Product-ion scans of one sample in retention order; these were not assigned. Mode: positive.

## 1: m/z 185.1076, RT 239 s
strong (>30%): 93.071 167.151 170.068

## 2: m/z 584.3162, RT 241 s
strong (>30%): 229.159 231.120 259.110 326.208 356.179 360.189 469.255
medium (5-30%): 86.099 164.045 167.119 183.143 184.150 185.166 211.103 211.130 226.130 230.114 232.122 326.166 327.209 338.213 344.173 356.130 361.165 455.265 472.263 473.279 584.310

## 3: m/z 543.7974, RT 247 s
strong (>30%): 116.070 229.152
medium (5-30%): 117.072 120.056 120.087 211.144 233.129 263.139 326.206
weak (<5%): 130.055 168.066 177.083 177.120 183.150 185.161 216.140 228.125 235.147 245.113 251.145 280.144 283.108 309.174 337.159 340.028 343.193 364.178 527.215

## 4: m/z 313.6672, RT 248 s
strong (>30%): 116.071 273.132
medium (5-30%): 86.099 178.060 179.063 188.046 206.020 206.049 217.073 231.086 248.195 255.128 274.142 301.124 302.130
weak (<5%): 86.081 117.061 117.074 160.045 162.053 197.064 200.159 212.142 218.082 231.130 241.942 271.097 273.071

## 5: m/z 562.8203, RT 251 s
strong (>30%): 118.084 199.107 199.145 229.152 245.124 344.179 455.274
medium (5-30%): 171.152 183.118 184.078 191.083 200.149 208.102 217.117 229.136 230.173 231.171 252.141 296.205 332.209 342.148 342.180 375.237 454.218 456.256 472.232 473.292 486.268

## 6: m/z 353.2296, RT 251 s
strong (>30%): 353.229
medium (5-30%): 139.013 167.122 194.117 201.082 223.057 223.147 231.156 235.129 238.108 239.183 241.144 263.152 305.103 306.143 307.150 349.189 351.174
weak (<5%): 307.081

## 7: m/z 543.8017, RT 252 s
strong (>30%): 116.071 229.154
medium (5-30%): 117.075 217.111 230.156 231.160 233.138 234.141 246.127 255.110 261.134 326.211 337.158 358.184 386.177
weak (<5%): 190.094 207.078 218.093 227.128 278.151 342.180 365.160 380.165 403.102 486.254 501.274 533.268 541.318

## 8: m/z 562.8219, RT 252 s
strong (>30%): 118.085 171.150 199.145 217.123 229.132 341.185 342.187 344.172
medium (5-30%): 101.055 120.083 183.111 199.107 205.118 227.103 228.130 229.114 229.152 239.172 240.127 258.099 338.127 342.099 344.131 345.179 455.267 556.267 560.226 561.263

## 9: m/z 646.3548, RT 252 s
strong (>30%): 116.067 211.131 229.154 230.121 259.181 263.138 264.139 337.223 360.194 646.362
medium (5-30%): 217.136 234.072 252.171 285.093 288.182 295.076 296.169 299.181 331.111 344.166 360.125 384.221 416.259 460.241 467.241 532.265 540.281 644.317

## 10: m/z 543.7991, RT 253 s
strong (>30%): 116.070
medium (5-30%): 183.150 229.152 233.135 255.110 261.148 281.154 326.211 358.179 360.196 364.171 387.166
weak (<5%): 120.082 182.079 218.127 229.088 245.043 247.092 290.130 314.196 330.193 340.168 365.209 386.173 391.229 475.286 478.263 535.272

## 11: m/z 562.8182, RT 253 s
strong (>30%): 171.146 199.139 217.135 229.115 229.159 230.113 245.122 342.178 344.177 455.262
medium (5-30%): 178.122 183.108 199.089 199.110 215.150 227.098 230.159 243.139 246.090 263.144 286.181 304.195 316.188 337.157 344.118 358.221 539.177 540.242

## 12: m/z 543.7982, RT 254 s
strong (>30%): 116.068 229.154 233.136
medium (5-30%): 86.095 89.063 117.078 132.097 183.147 200.067 211.145 215.130 230.156 244.130 245.109 246.118 250.097 254.079 261.131 263.140 285.190 315.205 326.195 358.195 376.227 399.196 427.304 429.729 541.301

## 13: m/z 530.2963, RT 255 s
strong (>30%): 229.149
medium (5-30%): 86.100 133.089 155.081 171.120 175.091 177.104 184.056 191.098 196.067 210.092 211.142 213.096 217.111 226.132 244.102 245.136 258.121 263.978 268.097 271.106 277.080 340.289 343.141 358.171 395.195 399.211 467.746

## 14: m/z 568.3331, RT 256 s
strong (>30%): 230.113
medium (5-30%): 116.074 118.081 134.057 178.118 193.091 195.108 199.103 209.091 213.076 215.139 221.092 226.121 229.155 230.074 231.119 244.128 245.100 250.036 310.079 318.150 319.158 339.208 343.168 344.177 446.125 446.206 468.304

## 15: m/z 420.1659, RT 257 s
strong (>30%): 89.056 120.058 129.066 164.046 178.138 206.049 207.021 207.112 220.949 223.080 224.157 227.106 247.171 258.149 260.981 261.066 268.202 272.143 303.121 305.054 306.084 307.098 325.075 337.212 351.102 368.210 418.113 418.232

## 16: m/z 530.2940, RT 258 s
strong (>30%): 229.153 530.300
medium (5-30%): 116.071 120.062 129.106 134.046 163.061 173.129 216.144 219.154 222.127 230.118 230.159 235.113 236.123 249.102 253.154 255.077 255.110 265.160 269.156 271.130 315.105 328.196 343.106 366.198 376.210 496.198

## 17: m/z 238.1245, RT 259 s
strong (>30%): 117.091 163.059 167.123 206.090 220.120
medium (5-30%): 221.115

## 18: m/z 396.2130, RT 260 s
strong (>30%): 229.153 258.062 325.143 353.133 394.166
medium (5-30%): 86.094 116.073 150.076 162.075 176.104 183.071 184.139 211.143 214.085 235.143 238.081 255.068 295.087 326.147 330.133 334.145 348.118 348.154 353.090 355.152 356.175 361.103 394.200

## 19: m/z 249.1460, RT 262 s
strong (>30%): 249.148
medium (5-30%): 117.090 178.077

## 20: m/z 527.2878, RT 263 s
strong (>30%): 229.153 271.150 299.135
medium (5-30%): 86.094 90.057 127.083 153.123 168.078 181.125 183.155 195.140 199.136 200.064 226.121 240.101 244.125 245.154 255.082 256.095 273.135 281.137 284.132 296.177 300.150 369.306 371.138 378.223 510.142

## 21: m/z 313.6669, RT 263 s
strong (>30%): 116.071 273.132 301.128
medium (5-30%): 116.039 117.068 176.125 185.071 188.040 190.052 205.052 206.057 208.061 211.138 211.170 217.046 218.082 231.120 236.119 268.111 273.103 274.141 302.098 302.123 303.130
weak (<5%): 132.083 166.089 237.110 239.131

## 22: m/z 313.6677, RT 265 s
strong (>30%): 116.073 273.132
medium (5-30%): 86.092 161.067 162.051 172.953 178.052 188.048 205.066 206.055 217.081 226.151 231.119 232.128 274.149 279.210 283.197 295.204 301.105 301.136 309.075 312.064
weak (<5%): 95.082 173.120 242.160 274.117 277.198 300.200

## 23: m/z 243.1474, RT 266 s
strong (>30%): 243.147
medium (5-30%): 214.108
weak (<5%): 86.097 111.985 113.047 120.084 132.103 133.100 159.083 185.157 186.127 187.075 187.121 213.101 227.157

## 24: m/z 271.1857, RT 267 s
strong (>30%): 211.145 271.185
medium (5-30%): 121.089 212.147 225.095 235.157 249.065 260.182
weak (<5%): 191.136

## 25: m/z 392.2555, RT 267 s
strong (>30%): 102.089 157.132 199.139 201.158 229.142
medium (5-30%): 125.104 129.106 132.099 143.118 158.137 159.094 172.110 176.058 181.137 188.084 198.037 213.161 228.157 231.112 286.166 292.189 300.126 300.179 326.224 334.201 340.180 357.181 366.174

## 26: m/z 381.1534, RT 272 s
strong (>30%): 381.153
medium (5-30%): 105.025 118.088 132.082 150.033 169.109 171.119 174.130 183.139 203.123 217.132 227.092 228.091 229.154 231.124 231.149 244.101 246.116 253.071 266.190 273.130 297.165 302.136 308.196 323.174 337.002 344.194 348.179

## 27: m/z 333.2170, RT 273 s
strong (>30%): 220.129
medium (5-30%): 174.126 175.124 221.133 229.149 258.076 285.079 287.098 291.880
weak (<5%): 287.063

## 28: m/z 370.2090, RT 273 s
strong (>30%): 229.152 273.135 301.128
medium (5-30%): 159.085 161.047 178.056 183.147 188.041 206.055 207.062 211.136 230.147 231.154 274.106 274.136 302.131
weak (<5%): 132.103 160.053 187.043 217.065 227.112 229.084 229.115 252.194 257.131 303.136 318.097 350.095

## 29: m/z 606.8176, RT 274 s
strong (>30%): 230.111
medium (5-30%): 104.078 116.072 158.069 174.122 175.033 209.168 217.131 225.127 231.122 232.119 239.151 240.176 245.103 245.132 302.114 326.192 337.221 343.240 344.177 365.213 369.147 375.155 396.219 400.180 411.264 604.292 604.782

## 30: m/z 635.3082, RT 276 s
strong (>30%): 182.047 229.159 314.168 357.177 358.173 376.191 520.238 521.245 635.306
medium (5-30%): 116.075 133.078 169.131 179.132 226.117 230.141 232.975 245.136 263.115 265.123 279.133 283.251 338.195 356.168 357.086 368.140 493.259 508.256 582.042

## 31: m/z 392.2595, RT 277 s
strong (>30%): 102.092 157.130 159.090 185.122 199.142 201.157 272.181 300.175 300.227
medium (5-30%): 102.054 160.095 170.064 171.148 175.122 186.122 187.083 200.146 211.181 223.153 225.141 286.149 298.201 308.136 309.140 312.225 371.180 371.209 372.206

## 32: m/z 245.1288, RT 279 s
strong (>30%): 118.089 135.119 198.176
medium (5-30%): 186.086 222.049 226.185 227.149

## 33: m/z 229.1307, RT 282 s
strong (>30%): 181.096 182.102 183.147 211.100 214.121
medium (5-30%): 86.096

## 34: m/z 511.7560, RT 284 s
strong (>30%): 171.154 199.147 236.085 245.113 245.179 279.032
medium (5-30%): 95.087 173.136 186.139 211.181 214.975 229.154 231.140 255.116 264.150 277.148 285.104 317.033 330.104 342.155 343.177 358.125 383.092 389.092 425.103 439.284 500.229 500.760

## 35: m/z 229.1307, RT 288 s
strong (>30%): 95.084 149.100 165.167 171.110 181.096 187.080 194.167 211.097 211.168
medium (5-30%): 97.099 149.000 193.126

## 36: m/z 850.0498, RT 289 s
strong (>30%): 808.004 809.014 850.047
medium (5-30%): 136.078 214.113 220.949 223.939 236.132 245.930 297.939 328.951 341.176 360.768 411.153 432.957 440.263 483.191 507.200 543.966 550.304 553.212 563.980 583.965 634.345 636.961 675.988 807.926 808.980

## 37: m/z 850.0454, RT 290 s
strong (>30%): 807.999
medium (5-30%): 211.120 223.936 232.920 241.956 245.099 245.938 247.936 248.915 250.904 262.036 297.927 299.917 341.936 351.228 359.963 523.994 583.981 601.316 627.994 655.963 675.921 675.975 684.337 695.968 695.991 809.008 850.050

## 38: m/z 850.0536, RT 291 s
strong (>30%): 808.003
medium (5-30%): 183.122 199.112 215.013 236.965 242.149 245.928 246.138 248.917 324.165 524.417 543.964 544.930 563.985 635.913 675.980 808.990 810.024 850.048
weak (<5%): 201.115 227.106 237.931 239.947 244.129 299.890 434.968 471.980 787.935

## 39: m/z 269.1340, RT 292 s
strong (>30%): 269.135
medium (5-30%): 211.149 212.141 227.968 250.852 263.036 265.065
weak (<5%): 199.994

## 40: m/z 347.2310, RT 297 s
strong (>30%): 116.071
medium (5-30%): 95.082 102.058 105.029 118.089 129.051 141.131 169.079 188.141 200.172 224.043 229.145 234.146 235.104 251.143 252.104 259.049 265.114 267.089 268.056 268.094 269.077 279.088 305.115 307.204 335.147 336.117 336.143

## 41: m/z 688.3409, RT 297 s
strong (>30%): 183.149 211.142 268.068 326.207 335.151 363.140 573.284
medium (5-30%): 116.071 211.112 229.152 235.117 250.056 269.081 317.135 326.155 327.212 328.211 336.153 360.200 364.142 460.193 461.200 546.296 574.189 574.288 688.351
weak (<5%): 117.074 184.152

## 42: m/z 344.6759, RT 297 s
strong (>30%): 116.071 268.072 335.147
medium (5-30%): 98.984 105.035 110.069 172.948 183.149 211.145 213.086 215.104 219.082 223.067 223.153 229.149 230.936 250.056 251.042 252.167 267.082 268.035 269.073 270.059 270.258 279.066 279.149 335.103 336.158

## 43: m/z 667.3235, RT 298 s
strong (>30%): 264.111 292.107
medium (5-30%): 265.114 293.109 294.119
weak (<5%): 133.093 167.060 185.069 187.102 196.045 219.109 222.072 229.064 235.135 269.081 293.040 326.083 337.234 394.149 439.174 440.113 457.243 488.281 490.187 499.147 571.289 584.254 626.396

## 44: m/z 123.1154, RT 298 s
strong (>30%): 123.119
medium (5-30%): 105.070

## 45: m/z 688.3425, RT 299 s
strong (>30%): 183.150 211.145 268.068 326.206 335.153 363.143 573.279
medium (5-30%): 86.102 193.070 211.125 212.131 230.164 250.048 269.072 292.276 327.202 335.122 335.219 363.095 364.151 460.200 461.155 461.207 561.233 574.278 574.305 685.752 688.343

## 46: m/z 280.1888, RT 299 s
strong (>30%): 91.043 122.851 123.010 221.184 241.016 246.062 263.197 277.834

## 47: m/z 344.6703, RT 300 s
strong (>30%): 116.067 188.829 229.160 335.154
medium (5-30%): 117.075 117.987 133.055 169.113 178.135 183.145 206.161 212.987 229.138 240.045 243.011 244.123 261.159 268.025 268.067 301.035 301.082 309.249 326.218 339.193 343.127

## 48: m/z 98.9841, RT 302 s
strong (>30%): 98.985

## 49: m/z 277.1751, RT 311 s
strong (>30%): 86.097 149.027 201.052 233.135 233.226 257.160

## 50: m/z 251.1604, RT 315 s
strong (>30%): 229.000

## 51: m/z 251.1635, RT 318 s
strong (>30%): 251.164
medium (5-30%): 228.992

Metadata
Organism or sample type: Staphylococcus lugdunensis
MS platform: maXis
Material: bacterial culture supernatant extract
Extract: methanol
Medium: Tryptic Soy Broth
Setting: healthy human skin isolate
Data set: Staphylococcus healthy skin isolates
MassIVE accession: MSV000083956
